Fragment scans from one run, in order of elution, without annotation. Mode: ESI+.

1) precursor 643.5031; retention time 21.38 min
25-100% at m/z 643.5023, 531.3766.
5-25% at m/z 445.3162, 557.4412, 489.3787.
0-5% at m/z 377.2541, 475.3129, 501.3771.

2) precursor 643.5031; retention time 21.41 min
25-100% at m/z 531.4178.
5-25% at m/z 445.3454, 557.4714, 475.4203, 378.3302, 489.4182.
0-5% at m/z 613.6158.

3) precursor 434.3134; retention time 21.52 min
25-100% at m/z 416.3783, 417.3773, 376.3124.
5-25% at m/z 327.7230, 399.3457, 388.2785, 371.3160, 322.9422, 277.1804, 349.3609.

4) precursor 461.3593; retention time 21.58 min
25-100% at m/z 418.4110, 443.4618, 444.4872, 374.1844.
5-25% at m/z 401.3899, 405.3573, 452.7678, 417.3457, 416.6803, 339.2791.

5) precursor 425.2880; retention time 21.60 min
25-100% at m/z 408.3538, 407.2459, 365.2642.
5-25% at m/z 295.2643, 303.1152, 367.3007, 369.3124, 351.3247, 296.1314, 322.9364.

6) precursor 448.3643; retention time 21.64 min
25-100% at m/z 171.0418, 403.2433, 430.3660.
5-25% at m/z 431.3145, 371.1561, 432.0597, 308.3238, 392.3325.
0-5% at m/z 389.3250, 328.2238.

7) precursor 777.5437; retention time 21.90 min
25-100% at m/z 133.0859, 184.0737, 177.1123.
5-25% at m/z 124.0803, 155.0971, 428.2708, 102.0673, 269.9639, 145.9626, 103.9713.

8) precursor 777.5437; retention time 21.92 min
25-100% at m/z 592.6890, 657.0604, 313.3218, 769.2640, 357.3173, 342.2500, 759.5789, 747.2922, 760.6168.
5-25% at m/z 363.7680.

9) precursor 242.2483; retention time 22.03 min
25-100% at m/z 200.1973, 225.1851, 200.9123, 224.2366, 182.0599, 185.0790.
5-25% at m/z 206.1646, 197.2114, 183.1099, 192.1672.

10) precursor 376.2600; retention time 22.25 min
25-100% at m/z 358.3115, 359.3559, 316.2072, 323.3772, 341.3825, 335.0054.
5-25% at m/z 123.1404, 293.2487, 305.1179, 290.7650.

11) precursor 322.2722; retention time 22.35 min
25-100% at m/z 304.2794, 303.3393, 305.3801, 209.2065, 280.2840, 277.2220.
5-25% at m/z 150.1048, 294.1154, 265.2607, 263.9489.

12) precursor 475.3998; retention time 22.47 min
25-100% at m/z 363.3217.
5-25% at m/z 321.3234, 460.4227, 403.4039.
0-5% at m/z 209.1204.

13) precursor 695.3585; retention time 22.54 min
25-100% at m/z 677.4727, 639.5983, 637.3344, 631.5141, 571.5378, 678.5593, 557.5325.
5-25% at m/z 651.3141, 423.3793, 503.5914.

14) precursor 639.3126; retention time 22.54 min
25-100% at m/z 583.2492, 527.1870.
5-25% at m/z 582.2462, 639.3119, 526.1843, 394.0901, 395.0919.
0-5% at m/z 393.0867.

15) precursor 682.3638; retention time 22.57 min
25-100% at m/z 581.2430, 637.3060.
5-25% at m/z 525.1808.

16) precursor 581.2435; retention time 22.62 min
25-100% at m/z 525.1809, 581.2432, 393.0868, 337.0240.
5-25% at m/z 469.1183, 239.0472.
0-5% at m/z 147.1171.

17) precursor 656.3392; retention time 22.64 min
25-100% at m/z 377.2629, 376.2597, 611.4255.
5-25% at m/z 292.2021, 293.2061, 527.3691, 485.2837, 133.0860.
0-5% at m/z 189.0842, 409.8198.

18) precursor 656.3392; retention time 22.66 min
25-100% at m/z 639.4178, 611.4949.
5-25% at m/z 638.7868, 610.5983.

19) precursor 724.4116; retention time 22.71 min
25-100% at m/z 706.8001, 716.2090, 690.6748, 599.6749, 715.6077.
5-25% at m/z 637.5508, 707.6059, 600.6743, 664.7044, 646.9047.

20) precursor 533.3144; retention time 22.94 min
25-100% at m/z 515.5447, 392.3889, 475.4764, 474.3240, 503.1606, 525.2275, 516.6754, 490.1799, 460.7015, 388.2408.

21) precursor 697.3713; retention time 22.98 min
25-100% at m/z 637.3245, 610.5986.
5-25% at m/z 680.5396, 679.1086, 599.6060, 638.5783, 612.2364.
0-5% at m/z 679.9028, 639.4160, 577.4510.

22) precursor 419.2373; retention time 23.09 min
25-100% at m/z 297.1680, 221.0959, 116.9672.
5-25% at m/z 193.0513, 401.2792, 219.0535, 363.1989.

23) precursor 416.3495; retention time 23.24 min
25-100% at m/z 283.2631, 297.2788.
5-25% at m/z 346.9746, 345.9762, 327.9701, 341.8018, 272.9872, 171.9779, 349.2313, 98.9059.

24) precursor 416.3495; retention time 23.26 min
25-100% at m/z 399.3225, 398.4760, 297.3358.
5-25% at m/z 272.3017, 381.3820, 209.1520, 360.3699, 219.1587, 353.4270, 303.3694.

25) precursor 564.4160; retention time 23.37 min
25-100% at m/z 480.4641, 508.4824.
5-25% at m/z 481.4898, 546.5270, 509.5920.
0-5% at m/z 547.5058.

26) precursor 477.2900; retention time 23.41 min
25-100% at m/z 102.1276.
5-25% at m/z 128.9536, 364.2792, 365.2895, 322.2730.
0-5% at m/z 453.0815, 136.9297, 409.0440, 274.1169, 146.1472.

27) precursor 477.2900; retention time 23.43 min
25-100% at m/z 459.4249, 460.3826, 417.4307.
5-25% at m/z 421.3427, 431.2390, 365.4191, 357.2894, 363.4377, 420.1840, 399.3541.

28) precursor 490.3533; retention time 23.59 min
25-100% at m/z 195.1381.
5-25% at m/z 434.2170, 445.3817, 416.2087, 359.1434, 360.1462, 222.8370, 128.9537, 341.4135, 378.1667.

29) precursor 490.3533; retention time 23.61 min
25-100% at m/z 473.3844.
5-25% at m/z 347.2226, 472.4146, 434.2941, 481.7676, 445.4437.

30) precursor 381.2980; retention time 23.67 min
25-100% at m/z 363.4037.
5-25% at m/z 277.2758, 127.0044, 320.3179, 345.3668, 113.0516, 364.4277, 139.1237.
0-5% at m/z 269.2164, 193.2345.

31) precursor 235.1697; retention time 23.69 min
25-100% at m/z 118.0742, 217.2732.
5-25% at m/z 179.1261, 193.0441, 161.1334, 151.0380, 137.0798, 109.1444, 207.1646, 175.0881.

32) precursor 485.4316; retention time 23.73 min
25-100% at m/z 467.4018, 425.3328.
5-25% at m/z 401.2641, 429.4020, 449.2900, 400.0629, 443.5309, 427.3679, 309.3120, 440.4232.

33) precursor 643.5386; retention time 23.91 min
25-100% at m/z 531.5010, 460.4923, 615.7693, 626.6783, 504.5485.
5-25% at m/z 530.5053, 625.5856, 138.0515, 348.3759.
0-5% at m/z 635.3636.

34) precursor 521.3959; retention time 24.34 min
25-100% at m/z 503.5193, 504.3945, 283.3012, 465.1595, 461.4613, 447.3826, 460.2979.
5-25% at m/z 443.3784, 502.8971, 476.4592.

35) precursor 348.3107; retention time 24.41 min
25-100% at m/z 151.0967, 337.9703, 318.2480, 277.7561, 99.8506, 329.7027.

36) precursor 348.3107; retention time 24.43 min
25-100% at m/z 151.2002, 330.4053, 152.0509.
5-25% at m/z 134.1065, 331.3175, 222.1683, 133.0955, 89.0985, 291.0327, 340.0021.

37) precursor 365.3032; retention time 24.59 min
25-100% at m/z 347.3401, 348.4255.
5-25% at m/z 305.3135, 97.0388, 243.2122, 123.1545, 309.3862, 307.3312, 149.0202, 221.2081.

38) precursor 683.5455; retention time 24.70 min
25-100% at m/z 665.5394, 429.2627, 647.6486, 666.5667, 355.2259, 563.6213, 609.5836.
5-25% at m/z 626.1750, 598.4278, 341.0433.

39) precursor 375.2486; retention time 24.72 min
25-100% at m/z 301.2427, 357.3792.
5-25% at m/z 258.2782, 136.9303, 118.1421.
0-5% at m/z 302.2360, 319.2446, 315.2521.

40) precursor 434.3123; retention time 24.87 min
25-100% at m/z 130.0863, 178.0276.
5-25% at m/z 162.0084, 137.0009, 179.0350, 98.9842, 124.9997, 376.2597, 352.3224, 163.0043.

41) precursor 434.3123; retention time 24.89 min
25-100% at m/z 416.2973, 399.3605, 178.0907, 417.4059, 162.0962, 389.4408, 130.1513, 376.3343.
5-25% at m/z 136.9900, 179.1184.

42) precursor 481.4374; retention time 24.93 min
25-100% at m/z 463.4655, 464.3991, 421.3927.
5-25% at m/z 436.5235, 423.4941, 445.5306, 435.4581, 241.1726, 333.3811, 473.6786.

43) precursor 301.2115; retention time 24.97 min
25-100% at m/z 283.1461, 240.2758, 135.1104.
5-25% at m/z 255.2468, 241.3032, 189.1270, 265.1783, 227.2136, 213.2615, 284.2838.

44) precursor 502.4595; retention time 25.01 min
25-100% at m/z 390.4286, 363.3947, 485.4793, 484.4796.
5-25% at m/z 444.4604.
0-5% at m/z 457.4098, 439.5262, 251.2418, 140.1401, 391.4467.

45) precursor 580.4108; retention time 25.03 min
25-100% at m/z 496.3761, 301.1767.
5-25% at m/z 524.3740, 302.2086.
0-5% at m/z 497.3773.

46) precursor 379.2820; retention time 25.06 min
25-100% at m/z 361.4127, 319.2341, 323.3254.
5-25% at m/z 318.2784, 343.4066, 362.2086, 123.1291, 337.3593, 165.1244, 333.4129.

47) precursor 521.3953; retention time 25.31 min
25-100% at m/z 503.4886, 461.3618, 504.4194.
5-25% at m/z 476.3691, 463.4286, 485.5272, 447.3978, 462.3760, 305.2639, 264.3185.

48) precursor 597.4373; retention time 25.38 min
25-100% at m/z 579.5495, 580.5476, 539.4226, 219.2272, 537.4719.
5-25% at m/z 349.8808, 585.6407, 513.4249, 341.3511, 552.4614.

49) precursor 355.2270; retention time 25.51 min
25-100% at m/z 295.1947, 313.2052, 355.2282.
5-25% at m/z 326.3421, 285.0099, 327.3459, 296.1977.
0-5% at m/z 267.0000.

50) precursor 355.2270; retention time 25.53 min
25-100% at m/z 295.2130, 337.3626.
5-25% at m/z 313.2157, 296.1322, 299.2331.

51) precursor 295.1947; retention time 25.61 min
25-100% at m/z 277.3276.
5-25% at m/z 109.0072, 193.1908, 111.1398, 259.2828, 253.2486, 125.0870, 151.1606, 95.0475, 123.1273.

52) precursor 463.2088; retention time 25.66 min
25-100% at m/z 445.4636, 446.3235, 403.2751.
5-25% at m/z 405.3654, 444.4546, 427.2435, 376.3787, 206.9504, 375.3609, 431.4865.

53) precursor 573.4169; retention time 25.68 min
25-100% at m/z 555.5789, 426.5002, 513.3923, 425.4236, 515.5613, 299.2405, 556.6649.
5-25% at m/z 454.5355, 554.8459, 492.5528.

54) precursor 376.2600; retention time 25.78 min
25-100% at m/z 358.3207, 173.2144.
5-25% at m/z 359.2426, 155.1303, 293.2242, 318.3263, 316.2586, 319.7089, 330.3819, 317.3558.

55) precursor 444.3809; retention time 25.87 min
25-100% at m/z 426.4573, 325.3656, 427.3979.
5-25% at m/z 381.4148, 428.1533, 388.3345, 257.3028, 372.2451, 363.2620, 398.3197.

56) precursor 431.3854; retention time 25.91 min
25-100% at m/z 244.1048, 173.0706.
5-25% at m/z 228.1374, 209.0835, 191.0825, 163.0521, 226.1676, 198.1062, 208.0993, 131.0322.

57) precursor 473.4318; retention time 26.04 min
25-100% at m/z 455.4399, 417.2758, 456.4470.
5-25% at m/z 413.4090, 437.5241, 347.3736, 346.2973, 415.3111, 418.3064, 239.2094.

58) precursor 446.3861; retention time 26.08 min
25-100% at m/z 430.1660, 429.3578, 428.4155.
5-25% at m/z 373.3776, 411.6665, 437.0421, 320.2162, 169.1414, 308.3161, 324.3624.

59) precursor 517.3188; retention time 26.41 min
25-100% at m/z 323.2222, 499.5149, 321.1470, 457.4401, 459.4995, 443.4097, 481.5060.
5-25% at m/z 391.2851, 485.5078, 500.3546.

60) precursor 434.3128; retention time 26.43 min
25-100% at m/z 417.4748, 376.2742, 415.7939, 425.8504, 349.3952.
5-25% at m/z 374.1997, 325.1284, 392.4434, 398.1812, 321.0320.

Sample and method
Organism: Homo sapiens
MS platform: LTQ Orbitrap Velos
Study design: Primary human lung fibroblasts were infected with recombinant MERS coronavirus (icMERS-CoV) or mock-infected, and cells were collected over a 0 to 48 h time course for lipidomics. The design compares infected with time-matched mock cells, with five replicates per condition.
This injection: treatment: icMERS-CoV infection; method: lipidomics LC-MS/MS, positive mode, HSS T3, LTQ Orbitrap Velos; time: 0 h; material: primary lung fibroblasts
Dataset: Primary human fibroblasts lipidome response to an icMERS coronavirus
